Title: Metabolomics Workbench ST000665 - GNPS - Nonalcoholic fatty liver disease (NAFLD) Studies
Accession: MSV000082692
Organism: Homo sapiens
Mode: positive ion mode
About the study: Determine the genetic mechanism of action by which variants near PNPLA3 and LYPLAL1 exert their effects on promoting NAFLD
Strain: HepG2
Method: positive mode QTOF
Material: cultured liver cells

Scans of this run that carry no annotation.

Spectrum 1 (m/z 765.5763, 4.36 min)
(184.0729 141), (427.0125 103), (427.2855 13), (445.0244 23), (496.3444 11), (571.2982 9), (580.5338 8), (688.4866 29), (747.5641 48), (765.5703 1000)

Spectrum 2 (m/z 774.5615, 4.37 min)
(184.0737 176), (615.4994 52), (633.4966 29), (756.5512 305), (774.5582 1000)

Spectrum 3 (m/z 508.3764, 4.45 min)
(195.0356 254), (196.0404 77), (312.3539 83), (313.3749 100), (314.3798 129), (336.3669 162), (354.3678 136), (379.1656 94), (491.2951 176), (508.3788 1000)

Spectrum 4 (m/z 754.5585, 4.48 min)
(125.0033 11), (184.0738 186), (560.3708 16), (595.4714 40), (610.4160 11), (613.4900 61), (669.4943 23), (695.4109 12), (736.4949 16), (754.5495 1000)

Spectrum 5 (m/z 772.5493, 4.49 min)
(184.0730 184), (613.4809 23), (631.4888 26), (754.5363 180), (772.5479 1000)

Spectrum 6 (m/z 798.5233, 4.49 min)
(184.0739 389), (299.2577 77), (339.2907 139), (385.2667 106), (639.5010 776), (657.4932 172), (762.5187 91), (780.5244 1000), (780.5618 394), (781.5070 67)

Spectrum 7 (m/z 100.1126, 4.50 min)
(53.0411 43), (55.0574 1000), (83.0877 652), (100.1141 515)

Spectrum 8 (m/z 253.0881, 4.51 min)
(59.0626 399), (116.9681 748), (134.9787 54), (195.0363 1000), (253.0903 110)

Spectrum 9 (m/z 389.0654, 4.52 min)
(116.9682 297), (134.9787 44), (195.0366 1000), (371.0545 226), (389.0655 67)

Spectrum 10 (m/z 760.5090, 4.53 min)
(184.0732 648), (339.2939 118), (341.3058 79), (393.2975 49), (477.3565 48), (571.4704 98), (601.4835 819), (619.4923 98), (724.4751 44), (742.5119 1000)

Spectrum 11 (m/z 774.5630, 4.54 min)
(100.1134 36), (184.0730 200), (437.3132 15), (437.4465 138), (615.4965 47), (633.4992 19), (756.5512 360), (774.5568 1000)

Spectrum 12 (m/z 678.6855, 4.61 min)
(304.3062 46), (321.3161 48), (322.3185 103), (323.3203 93), (338.3435 315), (339.3465 842), (340.3485 1000), (341.0986 147), (341.3547 398), (678.6854 813)

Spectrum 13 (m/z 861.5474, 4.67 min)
(195.0359 344), (361.2729 1000), (362.2766 845), (371.0578 328), (385.2738 790), (386.2788 873), (389.0681 351), (826.5162 170), (843.5959 195), (844.5204 649)

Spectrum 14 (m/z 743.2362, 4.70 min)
(59.0626 139), (184.0732 32), (339.2878 59), (571.4651 62), (584.4784 65), (602.5233 29), (683.2806 47), (701.2109 21), (725.4797 35), (743.2448 1000)

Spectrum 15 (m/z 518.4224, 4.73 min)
(249.0681 70), (305.1302 187), (361.1923 769), (417.2557 557), (473.3178 1000)

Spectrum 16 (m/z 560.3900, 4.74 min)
(88.0763 119), (305.1297 54), (361.1926 237), (417.2562 205), (473.3174 432), (525.4063 26), (560.3851 1000)

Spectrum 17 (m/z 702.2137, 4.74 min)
(223.0614 197), (266.9973 163), (281.0521 268), (297.0807 98), (341.0175 405), (355.0685 741), (371.1018 689), (429.0869 425), (445.1192 561), (702.2109 1000)

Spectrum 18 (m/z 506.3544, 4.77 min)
(116.9684 126), (195.0356 1000), (506.3591 111)

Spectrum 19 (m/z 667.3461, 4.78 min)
(116.9675 141), (195.0356 1000), (429.0831 63), (510.1957 64), (565.2523 41), (566.2408 72), (621.3212 60), (622.3115 954), (622.3479 53), (632.4993 88)

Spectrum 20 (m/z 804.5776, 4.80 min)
(184.0732 148), (619.5221 89), (645.4873 135), (663.5003 192), (746.5300 75), (786.4529 42), (786.5130 175), (786.5549 227), (786.5936 116), (804.5781 1000)

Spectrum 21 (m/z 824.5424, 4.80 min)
(184.0732 247), (325.2744 258), (385.2757 260), (641.5136 101), (665.5163 51), (683.5286 73), (765.4957 101), (789.5096 69), (806.5708 1000), (807.5151 137)

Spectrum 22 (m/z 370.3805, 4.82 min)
(59.0625 1000), (59.0833 47), (312.3267 356), (335.3207 52), (352.3908 142), (370.3775 322)

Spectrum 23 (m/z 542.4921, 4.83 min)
(100.1138 309), (225.0139 193), (235.0277 137), (241.0023 162), (253.0396 142), (284.3289 314), (507.3329 1000), (507.4035 168), (525.3696 205), (542.4963 647)

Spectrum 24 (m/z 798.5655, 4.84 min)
(184.0725 105), (339.2906 29), (437.3245 14), (615.4972 12), (639.5025 75), (657.5087 46), (737.4730 11), (739.4832 30), (780.5488 213), (798.5585 1000)

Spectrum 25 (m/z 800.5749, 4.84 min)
(184.0730 133), (339.2892 34), (517.3900 31), (640.3971 25), (641.5136 220), (659.5235 53), (682.4468 24), (764.5200 31), (782.5591 402), (800.5679 1000)

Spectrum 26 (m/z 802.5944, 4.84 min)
(184.0730 176), (643.5273 78), (661.4836 28), (759.4623 30), (766.5402 21), (784.5779 418), (802.5899 1000)

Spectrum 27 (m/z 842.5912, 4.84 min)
(124.9952 5), (184.0741 122), (504.4012 12), (683.5325 16), (700.4539 17), (700.4886 5), (701.5259 5), (806.5243 6), (824.5837 127), (842.5935 1000)

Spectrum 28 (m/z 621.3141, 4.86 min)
(223.0543 92), (271.2014 39), (284.3323 594), (335.1769 118), (397.0578 57), (453.1153 54), (509.1897 386), (534.3399 40), (565.2469 243), (621.3069 1000)

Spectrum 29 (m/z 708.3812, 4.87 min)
(88.0742 618), (184.0739 842), (284.3314 240), (339.2873 787), (549.4792 608), (549.4971 250), (567.5054 1000), (593.4904 173), (621.3109 266), (673.5142 370)

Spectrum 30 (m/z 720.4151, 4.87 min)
(100.1108 104), (124.9956 21), (184.0727 292), (185.0705 96), (284.3311 81), (535.4742 39), (621.3005 68), (621.3381 53), (702.5439 25), (720.4185 1000)

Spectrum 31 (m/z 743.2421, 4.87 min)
(59.0628 109), (217.2020 29), (584.4793 136), (602.4662 24), (602.5027 180), (683.4981 38), (684.4725 38), (684.5029 51), (725.4969 255), (743.2407 1000)

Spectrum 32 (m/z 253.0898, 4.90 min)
(59.0625 437), (116.9682 732), (134.9780 57), (195.0366 1000), (253.0905 112)

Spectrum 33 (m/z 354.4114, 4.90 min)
(57.0722 26), (59.0517 21), (71.0897 15), (103.0764 81), (175.1351 45), (196.0369 21), (233.9910 18), (270.3098 58), (284.2886 13), (354.4098 1000)

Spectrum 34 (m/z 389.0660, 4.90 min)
(116.9678 291), (134.9782 46), (195.0361 1000), (371.0554 165), (389.0656 49)

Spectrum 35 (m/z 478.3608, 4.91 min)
(116.9680 141), (195.0362 1000), (284.3316 386), (478.3589 210)

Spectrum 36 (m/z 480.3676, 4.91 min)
(116.9658 194), (195.0347 1000), (196.0387 721), (197.0407 334), (262.2551 210), (284.3317 460), (285.3321 302), (286.3344 418), (462.4279 128), (480.3608 490)

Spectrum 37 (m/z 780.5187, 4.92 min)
(184.0703 20), (264.2650 31), (502.5055 22), (520.5164 23), (621.4866 44), (639.4976 408), (682.5566 173), (700.5735 47), (762.4980 71), (780.5142 1000)

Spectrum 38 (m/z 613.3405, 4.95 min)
(116.9677 96), (195.0358 1000), (284.3369 61), (419.3635 60), (500.0999 40), (578.4462 65), (613.3473 111)

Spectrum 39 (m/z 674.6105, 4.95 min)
(284.3314 1000), (674.6085 106)

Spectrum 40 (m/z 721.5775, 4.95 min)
(184.0732 259), (313.2775 37), (339.2797 32), (466.3474 35), (467.3524 60), (538.4547 45), (662.4464 82), (703.5439 43), (703.5764 28), (721.5751 1000)

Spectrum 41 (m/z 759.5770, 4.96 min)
(184.0732 360), (339.2899 83), (371.0643 76), (573.4768 148), (574.4858 252), (574.5157 73), (600.5048 821), (618.5038 158), (618.5269 299), (741.5201 1000)

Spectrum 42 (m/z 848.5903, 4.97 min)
(184.0730 100), (284.3309 25), (371.0565 63), (665.4708 16), (665.5003 40), (785.4806 15), (788.4695 14), (789.5013 50), (830.5715 240), (848.5811 1000)

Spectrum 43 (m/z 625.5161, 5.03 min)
(195.0370 272), (237.0843 279), (284.3315 198), (285.3312 193), (311.2640 154), (418.3489 88), (431.1132 155), (567.4725 102), (590.4692 127), (625.5103 1000)

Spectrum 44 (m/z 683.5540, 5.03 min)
(59.0622 110), (195.0358 63), (284.3312 52), (285.3384 51), (371.0567 71), (494.4015 51), (624.4362 46), (648.4880 64), (666.4814 51), (683.5571 1000)

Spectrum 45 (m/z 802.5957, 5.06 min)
(184.0737 204), (784.5834 415), (802.5924 1000)

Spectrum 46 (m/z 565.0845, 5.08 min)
(195.0359 313), (310.9975 50), (329.0093 106), (353.0459 42), (371.0546 1000), (565.0836 82)

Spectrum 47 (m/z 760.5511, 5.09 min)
(184.0734 203), (601.5207 226), (619.5037 70), (702.5038 52), (742.5385 400), (760.5585 1000)

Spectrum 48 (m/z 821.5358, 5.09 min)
(339.2894 896), (385.2754 470), (638.4771 57), (649.5091 42), (761.5057 47), (762.4990 48), (803.5317 130), (821.5426 1000)

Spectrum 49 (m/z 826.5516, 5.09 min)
(184.0739 360), (327.2901 359), (339.2873 93), (373.2758 93), (385.2743 175), (387.2917 82), (549.4906 836), (667.5250 122), (808.5865 1000), (809.5231 289)

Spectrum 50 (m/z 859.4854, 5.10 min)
(184.0741 62), (195.0364 33), (457.2031 43), (503.1674 36), (503.1898 219), (599.5031 250), (801.5849 152), (841.5709 48), (841.5975 43), (859.4786 1000)

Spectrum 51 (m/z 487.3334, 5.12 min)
(232.9803 51), (263.0757 94), (263.0897 109), (319.1523 219), (375.2109 498), (375.2335 42), (427.0118 195), (431.2699 238), (445.0214 147), (487.3407 1000)

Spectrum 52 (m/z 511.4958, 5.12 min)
(59.0627 278), (195.0307 25), (284.3277 72), (313.2789 60), (390.9641 18), (453.4305 19), (453.4537 77), (494.4097 20), (511.4962 1000)

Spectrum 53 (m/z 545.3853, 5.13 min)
(59.0615 144), (135.1196 22), (195.0366 52), (545.3826 1000)

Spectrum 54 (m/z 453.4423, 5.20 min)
(197.2005 98), (198.1857 266), (215.2158 77), (259.0666 102), (281.2975 140), (282.2777 390), (299.3044 140), (327.3475 50), (354.3736 131), (453.4396 1000)

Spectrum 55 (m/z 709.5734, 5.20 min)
(59.0627 136), (314.2702 134), (514.4581 409), (526.4658 185), (550.4781 209), (638.4250 116), (650.4323 206), (650.4571 307), (692.4734 142), (709.5667 1000)

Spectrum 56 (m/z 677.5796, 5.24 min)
(184.0741 1000), (185.0773 333), (186.0777 158)

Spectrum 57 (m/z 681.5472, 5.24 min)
(184.0749 35), (185.0711 22), (195.0325 21), (474.4629 33), (498.4882 113), (564.5486 24), (582.5535 20), (622.4424 20), (622.4819 246), (681.5559 1000)

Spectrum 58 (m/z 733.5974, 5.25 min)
(184.0736 290), (675.5435 1000)

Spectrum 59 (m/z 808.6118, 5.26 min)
(184.0728 204), (623.5033 973), (625.4775 127), (649.5214 385), (667.5220 62), (749.4648 73), (749.4955 129), (750.5657 1000), (790.5344 437)

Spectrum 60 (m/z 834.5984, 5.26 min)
(236.2363 69), (264.2671 56), (474.4728 59), (492.4796 397), (510.4933 45), (649.5190 1000), (774.5076 67), (776.5786 302), (816.5853 427)
